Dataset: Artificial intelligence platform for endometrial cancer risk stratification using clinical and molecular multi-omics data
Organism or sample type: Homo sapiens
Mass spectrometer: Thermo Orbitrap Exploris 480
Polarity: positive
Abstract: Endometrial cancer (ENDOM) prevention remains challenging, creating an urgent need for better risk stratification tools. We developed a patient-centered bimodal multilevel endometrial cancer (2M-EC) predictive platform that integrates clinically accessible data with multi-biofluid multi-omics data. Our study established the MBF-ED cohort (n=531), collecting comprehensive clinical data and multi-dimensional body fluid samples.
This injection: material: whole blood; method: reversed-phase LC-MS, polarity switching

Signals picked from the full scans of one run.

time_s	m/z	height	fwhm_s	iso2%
507	786.598	8.7e5	3	-
507	806.569	6.4e5	3	-
508	758.569	3.0e6	4	-
508	784.581	2.8e6	4	-
508	609.437	2.2e6	3	-
508	473.362	2.3e6	2	-
509	377.326	2.5e6	9	-
510	459.248	6.0e6	9	-
510	554.392	6.1e6	7	-
510	599.439	2.7e6	5	-
510	124.083	2.3e6	5	-
510	258.111	2.3e6	5	-
510	110.521	1.9e6	4	-
511	124.086	3.4e6	6	-
511	429.319	3.2e6	3	-
512	500.350	2.5e6	5	-
512	1067.703	3.4e6	4	-
513	543.398	3.8e6	3	-
513	555.395	1.8e6	5	-
514	1039.669	2.6e6	4	-
514	658.509	1.7e6	4	-
515	113.189	4.3e6	4	-
515	499.372	3.1e6	4	-
515	1041.686	2.0e6	6	-
515	103.087	9.2e5	11	-
515	560.312	6.4e6	5	-
515	580.409	6.3e6	5	-
515	116.079	5.6e6	3	-
515	313.274	4.4e6	5	-
515	485.264	3.8e6	6	-
515	1065.686	2.7e6	4	-
515	614.484	2.6e6	8	-
515	980.708	2.2e6	3	-
515	130.590	2.2e6	3	-
515	116.191	2.0e6	3	-
515	975.642	2.0e6	4	-
516	625.454	1.3e6	4	-
516	436.281	1.2e6	5	-
517	341.266	6.5e6	3	-
517	336.311	3.5e6	3	-
